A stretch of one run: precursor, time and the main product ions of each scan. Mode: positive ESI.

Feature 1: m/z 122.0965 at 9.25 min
data <- data.frame(mz = c(70.013, 79.018, 88.023, 122.096),
  intensity = c(260, 999, 329, 159))

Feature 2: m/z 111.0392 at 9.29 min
data <- data.frame(mz = c(78.999, 79.018, 83.049, 88.004, 89.002, 93.070, 97.010, 98.007, 100.011),
  intensity = c(25, 27, 32, 999, 57, 22, 464, 30, 27))

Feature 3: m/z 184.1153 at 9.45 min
data <- data.frame(mz = c(75.026, 77.006, 79.021, 81.000, 81.070, 84.960, 93.037, 95.016, 96.995, 101.950, 113.027, 114.956, 115.964, 116.972, 117.980, 118.032, 118.967, 119.960, 119.968, 119.994, 133.975, 137.971, 141.983, 155.982, 160.987, 161.013, 161.099, 178.998, 179.109, 184.115),
  intensity = c(47, 137, 400, 76, 464, 114, 281, 810, 66, 575, 50, 26, 82, 73, 34, 53, 87, 353, 53, 26, 50, 999, 36, 279, 118, 51, 534, 29, 30, 51))

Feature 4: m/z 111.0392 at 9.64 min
data <- data.frame(mz = c(83.049, 87.004, 88.004, 89.002, 93.070, 97.010, 98.007),
  intensity = c(47, 39, 999, 45, 27, 492, 28))

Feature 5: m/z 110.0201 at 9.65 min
data <- data.frame(mz = c(71.941, 72.937, 74.998, 77.999, 82.065, 84.003, 87.004, 88.004, 90.948, 96.009, 105.003),
  intensity = c(37, 38, 75, 136, 26, 20, 999, 35, 39, 77, 36))

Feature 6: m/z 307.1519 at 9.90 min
data <- data.frame(mz = c(77.006, 236.239, 287.932, 307.152),
  intensity = c(30, 53, 33, 999))

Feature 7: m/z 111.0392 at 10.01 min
data <- data.frame(mz = c(79.054, 81.070, 83.049, 87.004, 88.004, 89.002, 97.010, 98.007, 100.011, 106.015),
  intensity = c(67, 32, 30, 113, 999, 43, 453, 28, 22, 28))

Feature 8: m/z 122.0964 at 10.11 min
data <- data.frame(mz = c(70.013, 79.018, 88.023, 122.096),
  intensity = c(263, 999, 327, 198))

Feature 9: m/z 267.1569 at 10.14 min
data <- data.frame(mz = c(93.107, 123.079, 159.924, 192.912, 209.079, 210.922, 220.906, 267.157),
  intensity = c(36, 47, 44, 67, 51, 53, 176, 999))

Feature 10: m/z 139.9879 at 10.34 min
data <- data.frame(mz = c(74.097, 98.961, 98.984, 114.089, 116.972, 139.988),
  intensity = c(668, 49, 80, 69, 999, 48))

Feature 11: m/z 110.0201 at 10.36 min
data <- data.frame(mz = c(72.937, 77.999, 87.004, 90.948, 96.009),
  intensity = c(42, 144, 999, 47, 65))

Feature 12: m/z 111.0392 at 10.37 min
data <- data.frame(mz = c(78.999, 79.018, 83.049, 87.004, 88.004, 89.002, 97.010, 98.007),
  intensity = c(35, 21, 32, 130, 999, 76, 479, 32))

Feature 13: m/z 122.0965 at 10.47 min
data <- data.frame(mz = c(70.013, 79.018, 88.023, 122.096),
  intensity = c(265, 999, 329, 247))

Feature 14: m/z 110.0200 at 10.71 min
data <- data.frame(mz = c(72.937, 74.998, 77.999, 87.004, 90.948, 96.009),
  intensity = c(40, 22, 161, 999, 46, 76))

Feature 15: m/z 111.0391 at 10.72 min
data <- data.frame(mz = c(77.999, 78.999, 83.049, 87.004, 88.004, 89.002, 97.010, 100.012, 106.015),
  intensity = c(21, 25, 30, 162, 999, 60, 486, 21, 22))

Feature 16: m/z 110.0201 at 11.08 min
data <- data.frame(mz = c(72.937, 74.998, 77.999, 87.004, 90.948, 96.009),
  intensity = c(43, 28, 154, 999, 52, 86))

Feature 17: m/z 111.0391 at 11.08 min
data <- data.frame(mz = c(83.049, 87.004, 88.004, 89.002, 93.070, 97.010, 98.007, 100.011),
  intensity = c(47, 131, 999, 58, 23, 511, 32, 26))

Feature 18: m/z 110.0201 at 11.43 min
data <- data.frame(mz = c(72.937, 74.998, 77.999, 87.004, 90.948, 96.009),
  intensity = c(37, 39, 147, 999, 45, 80))

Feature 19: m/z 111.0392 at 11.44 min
data <- data.frame(mz = c(78.999, 83.049, 87.004, 88.004, 89.002, 97.010, 100.012, 106.015),
  intensity = c(28, 47, 88, 999, 49, 453, 22, 32))

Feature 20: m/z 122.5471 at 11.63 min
data <- data.frame(mz = c(70.013, 79.018, 81.070, 88.023),
  intensity = c(254, 999, 31, 341))

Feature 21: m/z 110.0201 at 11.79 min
data <- data.frame(mz = c(72.937, 74.998, 77.999, 87.004, 90.948, 96.009),
  intensity = c(43, 37, 137, 999, 46, 76))

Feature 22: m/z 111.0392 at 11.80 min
data <- data.frame(mz = c(78.999, 83.049, 87.004, 88.004, 89.002, 93.070, 97.010, 98.007, 106.015),
  intensity = c(22, 47, 120, 999, 58, 30, 517, 30, 23))

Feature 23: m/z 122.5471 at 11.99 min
data <- data.frame(mz = c(70.013, 72.937, 79.018, 81.070, 88.023, 95.085, 97.028),
  intensity = c(226, 23, 999, 45, 351, 28, 20))

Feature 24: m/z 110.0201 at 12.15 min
data <- data.frame(mz = c(72.937, 77.999, 87.004, 90.948, 96.009),
  intensity = c(50, 150, 999, 45, 78))

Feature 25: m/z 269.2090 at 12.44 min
data <- data.frame(mz = c(81.070, 83.086, 85.065, 85.101, 95.086, 96.995, 107.085, 109.101, 123.042, 123.116, 128.934, 155.143, 251.200, 269.209),
  intensity = c(59, 73, 60, 52, 117, 42, 60, 121, 61, 80, 43, 52, 84, 999))

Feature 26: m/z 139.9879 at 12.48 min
data <- data.frame(mz = c(74.097, 98.961, 98.984, 114.089, 116.972, 139.987),
  intensity = c(698, 45, 98, 76, 999, 45))

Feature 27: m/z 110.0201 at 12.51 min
data <- data.frame(mz = c(72.937, 77.999, 87.004, 90.948, 96.009),
  intensity = c(45, 145, 999, 40, 81))

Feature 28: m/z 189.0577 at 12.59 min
data <- data.frame(mz = c(86.096, 96.995, 106.904, 137.026, 144.101, 147.930, 165.021, 165.942, 166.023, 189.058),
  intensity = c(80, 73, 138, 45, 24, 21, 999, 23, 120, 21))

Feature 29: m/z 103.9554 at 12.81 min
data <- data.frame(mz = c(86.097, 87.044, 87.100),
  intensity = c(401, 264, 999))

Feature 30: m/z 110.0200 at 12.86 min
data <- data.frame(mz = c(72.937, 77.999, 87.004, 90.948, 96.009),
  intensity = c(33, 134, 999, 43, 84))

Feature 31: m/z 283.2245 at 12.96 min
data <- data.frame(mz = c(81.070, 83.086, 93.070, 95.086, 109.101, 110.916, 123.041, 135.117, 209.078, 283.225),
  intensity = c(56, 62, 40, 121, 64, 34, 40, 43, 44, 999))

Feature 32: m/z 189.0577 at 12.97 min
data <- data.frame(mz = c(70.037, 74.953, 83.049, 86.096, 96.995, 106.904, 107.061, 119.879, 144.102, 147.011, 147.931, 165.021, 165.854, 166.023, 172.085),
  intensity = c(27, 27, 27, 96, 136, 182, 27, 25, 43, 42, 63, 999, 26, 101, 28))

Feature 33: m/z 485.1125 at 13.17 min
data <- data.frame(mz = c(77.945, 99.068, 133.101, 344.738, 485.112),
  intensity = c(59, 153, 197, 70, 999))

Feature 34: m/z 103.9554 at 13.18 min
data <- data.frame(mz = c(86.061, 86.096, 87.044, 87.100, 103.955),
  intensity = c(39, 413, 239, 999, 54))

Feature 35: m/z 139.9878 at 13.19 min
data <- data.frame(mz = c(74.097, 98.961, 98.984, 114.089, 116.972, 139.988),
  intensity = c(999, 44, 131, 114, 840, 49))

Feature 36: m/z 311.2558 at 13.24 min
data <- data.frame(mz = c(97.065, 123.042, 124.155, 175.034, 235.241, 237.111, 311.255),
  intensity = c(58, 109, 50, 73, 69, 60, 999))

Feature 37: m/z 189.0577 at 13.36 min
data <- data.frame(mz = c(86.096, 96.995, 105.911, 106.904, 137.026, 144.102, 147.010, 147.931, 148.087, 165.021, 165.942, 166.023, 173.916),
  intensity = c(107, 112, 22, 242, 36, 28, 32, 52, 39, 999, 56, 123, 28))

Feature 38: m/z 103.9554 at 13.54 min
data <- data.frame(mz = c(86.096, 87.044, 87.100, 89.966, 103.956),
  intensity = c(448, 224, 999, 56, 87))

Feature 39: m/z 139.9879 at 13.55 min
data <- data.frame(mz = c(72.938, 74.097, 75.945, 83.049, 98.096, 98.961, 98.984, 99.055, 114.089, 116.972, 139.987),
  intensity = c(22, 999, 21, 22, 28, 40, 123, 26, 111, 859, 43))

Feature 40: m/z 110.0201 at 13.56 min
data <- data.frame(mz = c(72.937, 77.999, 87.004, 90.948, 96.009),
  intensity = c(35, 146, 999, 42, 80))

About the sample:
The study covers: Penicillium, Ampelomyces
Acquired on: Q Exactive
Preparation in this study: Fungal mycelium culture extract, LC-MS/MS on Q Exactive with Scherzo column and inclusion list for leucinostatins and streptomycins; inter-sample blank injections.
Material: fungal mycelium culture extract
Time: 1 week
Method: Q Exactive, Scherzo column
Project: Fungal symbiont annotation validation
